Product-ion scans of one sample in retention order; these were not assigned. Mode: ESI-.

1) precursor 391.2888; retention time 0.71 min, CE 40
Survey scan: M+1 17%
Mz=59.0125; height=100
Mz=60.9289; height=4
Mz=89.9811; height=4
Mz=165.1709; height=4
Mz=178.1225; height=5
Mz=186.9888; height=4
Mz=263.1335; height=4
Mz=301.7917; height=15
Mz=364.7352; height=5

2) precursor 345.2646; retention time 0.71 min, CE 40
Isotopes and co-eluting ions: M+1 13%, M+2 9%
Mz=59.0128; height=10
Mz=224.8183; height=10
Mz=271.2265; height=14
Mz=301.7949; height=14
Mz=345.2644; height=100

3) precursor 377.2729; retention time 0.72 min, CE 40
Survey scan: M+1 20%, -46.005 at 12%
Mz=62.1312; height=60
Mz=81.5652; height=60
Mz=158.5374; height=54
Mz=162.6523; height=63
Mz=210.4592; height=65
Mz=301.7963; height=100

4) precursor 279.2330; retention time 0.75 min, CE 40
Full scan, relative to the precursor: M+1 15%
Mz=96.9589; height=22
Mz=279.2328; height=100

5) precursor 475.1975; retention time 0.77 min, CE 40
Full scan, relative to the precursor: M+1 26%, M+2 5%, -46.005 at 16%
Mz=53.9704; height=59
Mz=118.9439; height=73
Mz=218.2326; height=61
Mz=301.7959; height=100

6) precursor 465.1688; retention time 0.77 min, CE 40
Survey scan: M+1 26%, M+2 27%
Mz=69.1678; height=53
Mz=69.6444; height=57
Mz=105.2878; height=60
Mz=301.7924; height=100
Mz=357.3364; height=63

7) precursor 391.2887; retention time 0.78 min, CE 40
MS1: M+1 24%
Mz=59.0126; height=100
Mz=176.9024; height=4
Mz=296.0227; height=4
Mz=301.7978; height=11
Mz=342.8050; height=4
Mz=370.0780; height=4
Mz=391.2874; height=5

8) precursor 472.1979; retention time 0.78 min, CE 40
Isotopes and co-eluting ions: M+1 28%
Mz=191.1304; height=70
Mz=210.8318; height=70
Mz=301.7846; height=100
Mz=385.3543; height=87

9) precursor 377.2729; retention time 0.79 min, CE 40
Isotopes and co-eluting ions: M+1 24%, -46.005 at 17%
Mz=61.9842; height=58
Mz=84.9356; height=52
Mz=98.8713; height=55
Mz=134.0110; height=59
Mz=216.0332; height=62
Mz=252.0947; height=54
Mz=301.7827; height=100

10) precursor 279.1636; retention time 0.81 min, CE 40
Mz=96.9588; height=100
Mz=145.8715; height=7
Mz=223.2686; height=7
Mz=279.1631; height=93

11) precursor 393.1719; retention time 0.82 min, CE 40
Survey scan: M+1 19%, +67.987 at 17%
Mz=59.0127; height=7
Mz=69.0306; height=6
Mz=183.0113; height=24
Mz=301.7950; height=11
Mz=311.1685; height=100
Mz=311.2056; height=9
Mz=355.9343; height=5

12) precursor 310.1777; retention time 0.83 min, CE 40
Mz=79.9563; height=8
Mz=87.1026; height=7
Mz=96.9590; height=58
Mz=141.0294; height=6
Mz=269.0191; height=7
Mz=301.7897; height=13
Mz=310.1769; height=100

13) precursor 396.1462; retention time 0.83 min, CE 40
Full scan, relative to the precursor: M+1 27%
Mz=61.9874; height=13
Mz=72.9569; height=9
Mz=110.9438; height=7
Mz=183.0117; height=26
Mz=301.7933; height=14
Mz=311.1689; height=100
Mz=396.1446; height=11

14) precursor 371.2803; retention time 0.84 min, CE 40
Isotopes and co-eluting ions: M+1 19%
Mz=232.1630; height=10
Mz=301.8065; height=15
Mz=319.9494; height=11
Mz=336.3539; height=11
Mz=371.2788; height=100

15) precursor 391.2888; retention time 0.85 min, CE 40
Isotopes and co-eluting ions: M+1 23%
Mz=59.0125; height=100
Mz=149.0466; height=4
Mz=211.8938; height=4
Mz=301.7888; height=5
Mz=309.1760; height=5
Mz=377.3262; height=5

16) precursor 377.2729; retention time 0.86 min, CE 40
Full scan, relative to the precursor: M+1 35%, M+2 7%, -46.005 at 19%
Mz=52.3254; height=84
Mz=59.8473; height=81
Mz=72.5132; height=88
Mz=192.1957; height=87
Mz=222.8289; height=83
Mz=301.7759; height=100

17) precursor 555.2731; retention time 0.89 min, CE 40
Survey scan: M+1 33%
Mz=66.8811; height=42
Mz=125.0013; height=39
Mz=253.0001; height=46
Mz=301.7914; height=71
Mz=327.2335; height=100

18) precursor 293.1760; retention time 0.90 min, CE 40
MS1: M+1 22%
Mz=96.8533; height=8
Mz=96.9591; height=22
Mz=128.8276; height=10
Mz=136.0886; height=30
Mz=191.0911; height=9
Mz=192.1159; height=31
Mz=193.1592; height=60
Mz=220.1462; height=46
Mz=221.1547; height=100
Mz=236.1057; height=46
Mz=249.1864; height=26
Mz=293.1774; height=51

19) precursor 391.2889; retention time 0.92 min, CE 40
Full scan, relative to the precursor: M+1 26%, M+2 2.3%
Mz=59.0125; height=100
Mz=83.0975; height=4
Mz=179.1973; height=4
Mz=216.9467; height=4
Mz=301.8044; height=6
Mz=320.3342; height=4
Mz=362.1843; height=4

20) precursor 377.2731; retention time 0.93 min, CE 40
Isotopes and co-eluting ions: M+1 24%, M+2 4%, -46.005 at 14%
Mz=65.8234; height=64
Mz=66.6579; height=57
Mz=77.2346; height=70
Mz=173.1298; height=69
Mz=233.2715; height=65
Mz=301.7810; height=100

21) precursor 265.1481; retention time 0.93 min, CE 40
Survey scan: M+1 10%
Mz=64.6255; height=6
Mz=92.6292; height=6
Mz=93.8983; height=6
Mz=96.9590; height=100
Mz=103.4490; height=5
Mz=265.1484; height=79

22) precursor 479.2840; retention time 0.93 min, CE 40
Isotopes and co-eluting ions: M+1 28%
Mz=58.9264; height=7
Mz=96.9588; height=100
Mz=148.0745; height=7
Mz=162.1039; height=8
Mz=265.3237; height=8
Mz=301.7768; height=11
Mz=479.2838; height=84

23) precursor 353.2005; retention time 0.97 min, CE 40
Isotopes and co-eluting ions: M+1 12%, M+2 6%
Mz=79.9563; height=7
Mz=95.0503; height=5
Mz=96.9589; height=58
Mz=267.2497; height=5
Mz=301.7740; height=9
Mz=301.8093; height=9
Mz=353.2007; height=100

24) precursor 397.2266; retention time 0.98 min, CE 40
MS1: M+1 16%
Mz=56.0489; height=5
Mz=59.0126; height=6
Mz=79.9566; height=8
Mz=96.9589; height=61
Mz=122.9759; height=6
Mz=203.0254; height=6
Mz=301.8001; height=22
Mz=397.2259; height=100

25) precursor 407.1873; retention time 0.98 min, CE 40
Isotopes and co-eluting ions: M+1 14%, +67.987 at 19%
Mz=71.9060; height=6
Mz=76.9958; height=7
Mz=183.0117; height=29
Mz=197.8010; height=7
Mz=301.7821; height=12
Mz=325.1848; height=100

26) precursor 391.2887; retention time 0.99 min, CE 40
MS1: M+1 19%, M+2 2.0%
Mz=59.0126; height=100
Mz=69.0388; height=4
Mz=160.9858; height=4
Mz=256.9227; height=4
Mz=301.7827; height=8

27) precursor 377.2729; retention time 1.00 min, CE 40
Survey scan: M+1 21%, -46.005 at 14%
Mz=55.3787; height=65
Mz=63.4409; height=56
Mz=65.8068; height=58
Mz=69.2762; height=63
Mz=72.2562; height=58
Mz=85.7226; height=50
Mz=107.4561; height=77
Mz=121.6728; height=57
Mz=181.5444; height=63
Mz=301.7927; height=100
Mz=316.1732; height=60

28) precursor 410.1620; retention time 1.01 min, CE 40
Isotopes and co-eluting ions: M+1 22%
Mz=61.9874; height=13
Mz=73.0946; height=10
Mz=183.0117; height=21
Mz=301.7888; height=15
Mz=325.1839; height=100

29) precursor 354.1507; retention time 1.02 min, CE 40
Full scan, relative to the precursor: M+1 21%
Mz=58.8983; height=5
Mz=99.9245; height=100
Mz=115.9197; height=9
Mz=354.1511; height=75

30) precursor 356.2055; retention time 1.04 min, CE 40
Mz=61.9871; height=100
Mz=67.9505; height=9
Mz=96.8924; height=10
Mz=112.9811; height=10
Mz=171.9095; height=9
Mz=203.7819; height=8
Mz=258.7443; height=10
Mz=271.2277; height=18
Mz=301.7859; height=23
Mz=356.2063; height=25

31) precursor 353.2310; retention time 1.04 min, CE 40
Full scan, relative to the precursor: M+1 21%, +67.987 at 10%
Mz=225.2221; height=52
Mz=271.2286; height=100
Mz=301.7831; height=13

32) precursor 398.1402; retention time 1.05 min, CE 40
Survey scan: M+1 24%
Mz=53.9763; height=16
Mz=99.9244; height=100
Mz=186.1472; height=16
Mz=354.1495; height=93

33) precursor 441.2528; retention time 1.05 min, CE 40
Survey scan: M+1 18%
Mz=77.8814; height=11
Mz=96.9590; height=54
Mz=128.8812; height=13
Mz=277.2389; height=12
Mz=301.7746; height=22
Mz=441.2556; height=100

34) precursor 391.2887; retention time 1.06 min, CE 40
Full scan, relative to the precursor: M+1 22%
Mz=59.0125; height=100
Mz=65.9299; height=3
Mz=123.8867; height=3
Mz=219.8462; height=3
Mz=301.7897; height=11

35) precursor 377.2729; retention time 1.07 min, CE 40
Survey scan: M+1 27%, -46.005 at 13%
Mz=76.2499; height=40
Mz=78.5617; height=38
Mz=83.0237; height=100
Mz=88.2831; height=36
Mz=301.7815; height=64
Mz=369.2544; height=41

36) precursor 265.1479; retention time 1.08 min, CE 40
Mz=67.9690; height=6
Mz=96.9590; height=100
Mz=98.0055; height=6
Mz=177.8946; height=6
Mz=181.1061; height=7
Mz=193.8816; height=6
Mz=265.1483; height=94

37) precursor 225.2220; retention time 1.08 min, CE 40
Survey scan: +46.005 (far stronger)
Mz=82.0883; height=10
Mz=140.8191; height=11
Mz=185.1833; height=10
Mz=225.2217; height=100

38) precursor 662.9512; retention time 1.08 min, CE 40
Mz=55.0034; height=41
Mz=142.1167; height=49
Mz=180.1996; height=56
Mz=212.7891; height=53
Mz=301.8079; height=100
Mz=371.0237; height=49

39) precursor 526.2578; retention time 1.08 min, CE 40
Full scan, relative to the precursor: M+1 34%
Mz=78.9579; height=41
Mz=257.2273; height=44
Mz=276.7651; height=42
Mz=301.2175; height=100
Mz=417.1810; height=41

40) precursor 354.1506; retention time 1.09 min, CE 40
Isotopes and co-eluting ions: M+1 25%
Mz=54.9029; height=3
Mz=99.9246; height=100
Mz=115.9198; height=8
Mz=128.9917; height=4
Mz=170.1967; height=4
Mz=202.0259; height=4
Mz=272.2325; height=7
Mz=301.7932; height=6
Mz=354.1505; height=62

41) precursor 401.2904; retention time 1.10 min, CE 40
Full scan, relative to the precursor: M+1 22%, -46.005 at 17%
Mz=137.8921; height=52
Mz=140.9716; height=66
Mz=272.0020; height=70
Mz=301.8003; height=100

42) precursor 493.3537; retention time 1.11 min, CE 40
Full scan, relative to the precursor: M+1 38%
Mz=50.2608; height=18
Mz=57.0776; height=19
Mz=59.0125; height=100
Mz=65.3349; height=17
Mz=171.5016; height=20

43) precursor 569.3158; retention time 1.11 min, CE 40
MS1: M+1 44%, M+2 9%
Mz=83.0055; height=11
Mz=103.8578; height=11
Mz=136.0478; height=11
Mz=168.9667; height=12
Mz=301.8001; height=34
Mz=485.2812; height=100
Mz=487.2969; height=12

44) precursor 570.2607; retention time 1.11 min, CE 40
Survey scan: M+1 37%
Mz=55.0372; height=5
Mz=128.0079; height=7
Mz=204.0701; height=6
Mz=301.7816; height=9
Mz=313.1253; height=7
Mz=332.8315; height=6
Mz=357.8489; height=6
Mz=449.2239; height=9
Mz=469.2542; height=11
Mz=485.2831; height=100
Mz=486.2862; height=24
Mz=570.2624; height=19

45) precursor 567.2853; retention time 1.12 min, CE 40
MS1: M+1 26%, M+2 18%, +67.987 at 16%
Mz=105.9089; height=4
Mz=196.1565; height=3
Mz=199.9678; height=3
Mz=301.7811; height=5
Mz=381.4440; height=4
Mz=385.8231; height=3
Mz=469.2536; height=7
Mz=485.0789; height=4
Mz=485.2826; height=100

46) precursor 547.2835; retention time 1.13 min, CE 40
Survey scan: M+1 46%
Mz=139.0394; height=14
Mz=301.7758; height=41
Mz=317.1033; height=17
Mz=318.6925; height=13
Mz=358.8105; height=14
Mz=374.6600; height=13
Mz=485.2804; height=100

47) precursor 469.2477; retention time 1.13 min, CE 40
Mz=62.9629; height=12
Mz=145.8297; height=9
Mz=301.8048; height=12
Mz=416.2517; height=8
Mz=453.2238; height=10
Mz=469.2506; height=100

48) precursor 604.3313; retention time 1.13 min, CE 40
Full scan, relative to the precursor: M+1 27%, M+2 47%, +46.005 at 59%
Mz=56.1187; height=14
Mz=56.2897; height=14
Mz=58.7805; height=14
Mz=77.7181; height=15
Mz=86.0202; height=17
Mz=100.1404; height=14
Mz=102.3156; height=17
Mz=107.4549; height=17
Mz=301.7875; height=62
Mz=345.6311; height=15
Mz=485.2825; height=100

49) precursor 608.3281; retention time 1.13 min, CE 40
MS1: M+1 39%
Mz=80.9612; height=8
Mz=81.0184; height=7
Mz=122.0352; height=11
Mz=301.7889; height=19
Mz=485.2814; height=100
Mz=486.2977; height=9
Mz=505.2845; height=8

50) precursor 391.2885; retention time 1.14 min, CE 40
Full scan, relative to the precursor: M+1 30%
Mz=59.0126; height=100
Mz=118.0009; height=4
Mz=140.0212; height=4
Mz=179.1304; height=4
Mz=222.7421; height=5
Mz=301.7993; height=6

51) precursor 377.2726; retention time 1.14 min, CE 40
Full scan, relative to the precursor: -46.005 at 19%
Mz=121.9685; height=17
Mz=237.2118; height=18
Mz=301.7834; height=100
Mz=319.2542; height=22
Mz=363.2609; height=19

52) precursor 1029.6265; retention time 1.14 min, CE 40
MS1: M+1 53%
Mz=72.9051; height=2
Mz=92.1203; height=2
Mz=170.2093; height=2
Mz=301.7756; height=5
Mz=469.2530; height=7
Mz=485.2190; height=1
Mz=485.2826; height=100
Mz=765.2299; height=2
Mz=851.3311; height=2

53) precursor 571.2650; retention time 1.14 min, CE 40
Mz=301.7854; height=13
Mz=333.0132; height=7
Mz=395.7042; height=8
Mz=470.2540; height=8
Mz=486.2861; height=100
Mz=487.2920; height=10
Mz=551.1528; height=8
Mz=571.2645; height=12

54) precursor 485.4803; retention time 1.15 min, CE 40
Mz=53.9195; height=23
Mz=53.9229; height=12
Mz=62.9628; height=51
Mz=78.9578; height=20
Mz=280.1230; height=23
Mz=421.3108; height=24
Mz=455.2339; height=5
Mz=469.2509; height=100
Mz=470.2597; height=7

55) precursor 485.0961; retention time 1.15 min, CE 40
Mz=53.9195; height=26
Mz=53.9229; height=15
Mz=62.9629; height=52
Mz=78.9579; height=22
Mz=280.1247; height=22
Mz=301.7928; height=7
Mz=421.3111; height=17
Mz=469.2513; height=100
Mz=469.3246; height=8

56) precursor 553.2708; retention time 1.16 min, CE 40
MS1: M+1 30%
Mz=165.1068; height=6
Mz=253.2187; height=10
Mz=254.2219; height=8
Mz=286.8204; height=8
Mz=292.0977; height=5
Mz=301.7677; height=15
Mz=301.8099; height=24
Mz=485.2827; height=100

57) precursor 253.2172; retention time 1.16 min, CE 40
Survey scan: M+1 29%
Mz=234.2910; height=2
Mz=253.2170; height=100

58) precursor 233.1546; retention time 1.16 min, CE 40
Mz=59.0125; height=12
Mz=138.1436; height=3
Mz=214.9135; height=8
Mz=215.7471; height=4
Mz=233.1543; height=100

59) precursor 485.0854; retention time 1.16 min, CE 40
Mz=53.9195; height=22
Mz=53.9228; height=14
Mz=62.9628; height=55
Mz=78.9578; height=19
Mz=217.8608; height=5
Mz=280.1224; height=29
Mz=301.8054; height=12
Mz=305.7166; height=4
Mz=349.2205; height=6
Mz=405.2784; height=5
Mz=421.3110; height=23
Mz=428.2205; height=5
Mz=455.2382; height=7
Mz=469.2518; height=100

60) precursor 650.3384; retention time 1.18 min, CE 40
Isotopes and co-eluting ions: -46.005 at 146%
Mz=101.9089; height=23
Mz=201.8347; height=24
Mz=301.8074; height=58
Mz=485.2838; height=100
Mz=486.2908; height=54

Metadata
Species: Homo sapiens
Instrument: Thermo Q Exactive HF hybrid Orbitrap
This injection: time: 4 days; strain: A549; treatment: mock infection (DMEM only); material: A549 cells
Dataset: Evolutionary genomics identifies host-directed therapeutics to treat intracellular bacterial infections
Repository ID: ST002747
